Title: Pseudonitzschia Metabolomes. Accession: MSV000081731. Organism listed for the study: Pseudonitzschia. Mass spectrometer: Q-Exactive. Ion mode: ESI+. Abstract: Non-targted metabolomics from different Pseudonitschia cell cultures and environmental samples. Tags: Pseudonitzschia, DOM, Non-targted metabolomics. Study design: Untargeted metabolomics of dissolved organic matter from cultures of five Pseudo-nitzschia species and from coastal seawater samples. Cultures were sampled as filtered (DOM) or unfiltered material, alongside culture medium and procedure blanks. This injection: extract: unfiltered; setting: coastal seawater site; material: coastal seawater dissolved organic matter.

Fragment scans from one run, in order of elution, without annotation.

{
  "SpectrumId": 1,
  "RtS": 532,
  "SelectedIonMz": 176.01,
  "mz": [78.9972, 97.0077, 106.9920, 125.0026, 130.0079, 138.0342, 148.0186, 158.0031, 166.0292, 176.0135],
  "intensity": [0.045, 0.254, 0.388, 1.000, 0.034, 0.032, 0.122, 0.231, 0.127, 0.165]
}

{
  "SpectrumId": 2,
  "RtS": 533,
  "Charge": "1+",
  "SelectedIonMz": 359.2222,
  "mz": [93.0702, 95.0493, 105.0700, 107.0858, 119.0858, 123.0805, 133.0650, 133.1013, 143.0857, 145.1015, 147.0811, 151.0756, 161.0964, 179.1068, 189.1278, 197.1175, 207.1379, 285.1500, 302.9456, 330.9416, 341.2119, 359.2234],
  "intensity": [0.137, 0.133, 0.235, 0.110, 0.114, 0.160, 0.340, 0.493, 0.102, 0.196, 0.096, 0.593, 0.391, 0.177, 0.258, 0.185, 0.322, 0.099, 0.111, 0.123, 1.000, 0.191]
}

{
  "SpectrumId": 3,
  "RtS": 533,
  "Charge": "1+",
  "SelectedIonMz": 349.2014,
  "mz": [91.0542, 105.0703, 107.0859, 109.1014, 121.1011, 133.1013, 135.0808, 139.0753, 149.0964, 157.1015, 159.1171, 193.0860, 197.1330, 203.1073, 219.1020, 257.1535, 275.1652, 285.1833, 303.1951, 313.1808, 331.1905, 349.2006],
  "intensity": [0.323, 0.218, 0.263, 0.232, 0.212, 0.252, 0.211, 0.565, 0.257, 0.214, 0.254, 0.229, 0.242, 0.319, 0.288, 0.431, 0.228, 0.305, 0.212, 0.285, 0.386, 1.000]
}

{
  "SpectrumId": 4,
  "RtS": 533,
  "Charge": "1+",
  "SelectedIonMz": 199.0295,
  "mz": [78.9971, 97.0076, 106.9919, 125.0024, 130.0078, 148.0184, 158.0029, 176.0133],
  "intensity": [0.040, 0.185, 0.461, 1.000, 0.028, 0.041, 0.485, 0.248]
}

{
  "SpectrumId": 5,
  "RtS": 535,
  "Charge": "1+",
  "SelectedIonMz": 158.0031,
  "mz": [78.9972, 97.0077, 106.9920, 125.0025, 130.0079, 148.0185, 158.0030],
  "intensity": [0.119, 0.443, 0.477, 1.000, 0.021, 0.029, 0.020]
}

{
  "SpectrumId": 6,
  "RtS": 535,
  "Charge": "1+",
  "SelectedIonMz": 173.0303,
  "mz": [97.0077, 99.0033, 122.0193, 132.0037, 145.0354, 150.0143, 173.0302],
  "intensity": [0.025, 0.115, 0.666, 0.211, 0.024, 1.000, 0.045]
}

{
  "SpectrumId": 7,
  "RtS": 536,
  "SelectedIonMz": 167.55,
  "mz": [78.9973, 84.9599, 97.0078, 102.9704, 105.0336, 120.0237, 120.9810, 121.0286, 130.0082, 143.9972, 148.0187, 149.0236, 150.0268],
  "intensity": [0.032, 0.471, 0.259, 0.137, 0.080, 0.076, 0.090, 0.058, 0.137, 0.033, 0.237, 1.000, 0.059]
}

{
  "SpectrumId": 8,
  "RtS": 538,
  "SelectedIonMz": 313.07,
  "mz": [99.0033, 105.0336, 149.0236, 177.0548, 187.0347, 203.0297, 213.0146, 213.0503, 229.0090, 238.9929, 257.0039, 257.0398, 285.0352, 313.0660],
  "intensity": [0.022, 0.033, 1.000, 0.499, 0.063, 0.038, 0.028, 0.039, 0.042, 0.028, 0.396, 0.102, 0.024, 0.111]
}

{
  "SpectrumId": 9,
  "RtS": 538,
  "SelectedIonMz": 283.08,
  "mz": [97.0078, 105.0335, 149.0236, 173.0392, 183.0235, 185.0394, 195.0244, 201.0340, 211.0201, 211.0548, 213.0342, 227.0136, 229.0300, 229.0653, 234.0709, 236.9739, 239.0497, 239.0856, 240.2324, 254.2480, 255.0446, 257.0602],
  "intensity": [0.035, 0.192, 0.109, 0.056, 0.443, 0.050, 0.032, 0.484, 0.214, 1.000, 0.051, 0.028, 0.216, 0.540, 0.042, 0.034, 0.355, 0.088, 0.331, 0.506, 0.480, 0.420]
}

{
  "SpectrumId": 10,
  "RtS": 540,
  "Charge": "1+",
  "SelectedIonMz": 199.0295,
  "mz": [78.9971, 97.0076, 106.9919, 125.0024, 130.0077, 148.0184, 158.0029, 176.0133],
  "intensity": [0.046, 0.199, 0.480, 1.000, 0.028, 0.041, 0.469, 0.234]
}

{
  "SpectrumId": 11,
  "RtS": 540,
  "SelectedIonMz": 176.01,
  "mz": [78.9972, 97.0077, 106.9920, 120.0237, 125.0026, 130.0081, 138.0342, 148.0186, 158.0031, 166.0292, 176.0135],
  "intensity": [0.044, 0.260, 0.376, 0.022, 1.000, 0.035, 0.034, 0.125, 0.227, 0.131, 0.167]
}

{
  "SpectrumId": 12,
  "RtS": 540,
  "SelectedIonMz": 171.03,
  "mz": [78.9972, 97.0077, 102.0130, 120.0237, 130.0080, 148.0186],
  "intensity": [0.107, 0.758, 0.037, 0.476, 0.582, 1.000]
}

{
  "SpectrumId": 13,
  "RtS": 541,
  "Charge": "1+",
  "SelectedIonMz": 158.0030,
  "mz": [78.9972, 97.0076, 106.9919, 125.0024, 130.0078, 148.0184, 158.0029],
  "intensity": [0.125, 0.442, 0.521, 1.000, 0.021, 0.027, 0.023]
}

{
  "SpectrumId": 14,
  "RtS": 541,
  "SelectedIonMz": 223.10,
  "mz": [149.0235, 177.0548, 178.9713, 194.9661],
  "intensity": [1.000, 0.218, 0.136, 0.024]
}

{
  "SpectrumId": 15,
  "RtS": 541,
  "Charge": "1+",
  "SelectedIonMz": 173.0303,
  "mz": [97.0076, 99.0033, 122.0192, 132.0036, 145.0353, 150.0142, 173.0301],
  "intensity": [0.030, 0.123, 0.694, 0.234, 0.027, 1.000, 0.048]
}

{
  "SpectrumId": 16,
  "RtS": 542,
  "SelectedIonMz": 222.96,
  "mz": [149.0235, 176.9810, 177.0548, 178.9713, 194.9662, 199.9966, 222.9613],
  "intensity": [1.000, 0.026, 0.218, 0.208, 0.033, 0.027, 0.464]
}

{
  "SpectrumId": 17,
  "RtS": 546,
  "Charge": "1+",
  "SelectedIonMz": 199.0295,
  "mz": [78.9971, 97.0076, 106.9919, 125.0024, 130.0077, 148.0184, 158.0028, 176.0133],
  "intensity": [0.040, 0.189, 0.468, 1.000, 0.030, 0.040, 0.477, 0.236]
}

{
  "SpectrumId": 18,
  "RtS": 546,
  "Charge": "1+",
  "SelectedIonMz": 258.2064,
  "mz": [81.0702, 83.0857, 93.0701, 95.0857, 97.0649, 97.1014, 107.0857, 111.0807, 121.1013, 131.0858, 163.1484, 173.1328, 180.1750, 181.1590, 198.1857, 208.1697, 226.1807],
  "intensity": [0.078, 0.062, 0.037, 0.073, 0.025, 0.047, 0.071, 0.025, 0.064, 0.026, 0.199, 0.073, 0.221, 0.099, 0.044, 0.042, 1.000]
}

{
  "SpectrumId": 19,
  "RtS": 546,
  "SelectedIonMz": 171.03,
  "mz": [78.9973, 97.0077, 102.0130, 120.0237, 130.0080, 148.0186],
  "intensity": [0.115, 0.772, 0.035, 0.470, 0.581, 1.000]
}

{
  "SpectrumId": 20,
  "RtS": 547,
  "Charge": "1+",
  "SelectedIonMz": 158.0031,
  "mz": [78.9972, 97.0076, 106.9919, 125.0024, 130.0078, 148.0185, 158.0029],
  "intensity": [0.123, 0.453, 0.507, 1.000, 0.022, 0.029, 0.022]
}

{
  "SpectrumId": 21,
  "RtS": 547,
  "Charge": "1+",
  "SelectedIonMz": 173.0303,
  "mz": [97.0076, 99.0033, 122.0192, 132.0036, 145.0353, 150.0142, 173.0302],
  "intensity": [0.028, 0.124, 0.692, 0.233, 0.026, 1.000, 0.046]
}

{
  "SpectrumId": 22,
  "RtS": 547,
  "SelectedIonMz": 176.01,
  "mz": [78.9972, 97.0077, 106.9920, 120.0237, 125.0026, 130.0080, 138.0342, 148.0186, 158.0031, 166.0293, 176.0136],
  "intensity": [0.050, 0.257, 0.380, 0.021, 1.000, 0.036, 0.034, 0.126, 0.230, 0.137, 0.161]
}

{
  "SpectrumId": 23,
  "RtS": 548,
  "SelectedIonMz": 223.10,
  "mz": [149.0235, 166.9714, 176.9809, 177.0548, 178.9713, 194.9663, 199.9967],
  "intensity": [1.000, 0.027, 0.057, 0.208, 0.398, 0.065, 0.054]
}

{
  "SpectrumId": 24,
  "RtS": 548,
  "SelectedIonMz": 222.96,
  "mz": [149.0235, 166.9715, 176.9808, 177.0548, 178.9713, 194.9662, 199.9967, 222.9613],
  "intensity": [0.986, 0.031, 0.063, 0.211, 0.444, 0.077, 0.060, 1.000]
}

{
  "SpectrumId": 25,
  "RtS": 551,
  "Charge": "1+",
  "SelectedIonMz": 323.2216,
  "mz": [79.0545, 81.0701, 91.0543, 93.0700, 95.0856, 105.0700, 107.0856, 119.0857, 121.1013, 131.0857, 133.1013, 135.1169, 143.0857, 145.1014, 147.1170, 149.0964, 157.1015, 171.1170, 203.1799, 213.1640, 231.1747, 323.2217],
  "intensity": [0.235, 0.337, 0.388, 0.402, 0.255, 0.362, 0.318, 0.399, 0.607, 0.338, 1.000, 0.438, 0.164, 0.359, 0.748, 0.162, 0.182, 0.312, 0.239, 0.970, 0.934, 0.575]
}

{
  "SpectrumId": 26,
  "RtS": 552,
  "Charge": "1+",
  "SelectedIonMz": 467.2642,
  "mz": [79.0546, 81.0700, 83.0858, 85.0286, 91.0391, 91.0543, 93.0701, 95.0858, 97.0287, 105.0701, 107.0855, 119.0859, 121.1012, 131.0856, 133.1015, 135.1169, 145.1013, 147.1168, 155.0107, 171.1172, 305.2101, 313.2736],
  "intensity": [0.708, 0.659, 0.315, 0.831, 0.555, 1.000, 0.713, 0.535, 0.487, 0.693, 0.468, 0.499, 0.491, 0.535, 0.850, 0.279, 0.483, 0.445, 0.389, 0.386, 0.583, 0.806]
}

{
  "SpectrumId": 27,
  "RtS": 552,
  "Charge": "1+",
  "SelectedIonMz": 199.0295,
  "mz": [78.9972, 97.0076, 106.9919, 125.0024, 130.0078, 148.0184, 158.0029, 176.0134],
  "intensity": [0.043, 0.200, 0.477, 1.000, 0.032, 0.043, 0.474, 0.236]
}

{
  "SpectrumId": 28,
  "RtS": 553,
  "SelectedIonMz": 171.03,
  "mz": [78.9973, 97.0077, 102.0130, 120.0237, 130.0081, 148.0186],
  "intensity": [0.109, 0.778, 0.035, 0.478, 0.599, 1.000]
}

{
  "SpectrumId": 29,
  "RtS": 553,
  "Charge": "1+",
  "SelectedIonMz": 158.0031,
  "mz": [78.9972, 97.0076, 106.9919, 125.0024, 130.0077, 148.0184, 158.0028],
  "intensity": [0.120, 0.456, 0.513, 1.000, 0.022, 0.031, 0.021]
}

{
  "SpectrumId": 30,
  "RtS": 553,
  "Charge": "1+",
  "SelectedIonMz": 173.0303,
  "mz": [97.0076, 99.0032, 104.0084, 122.0192, 132.0035, 145.0353, 150.0141, 173.0301],
  "intensity": [0.028, 0.121, 0.021, 0.687, 0.228, 0.027, 1.000, 0.047]
}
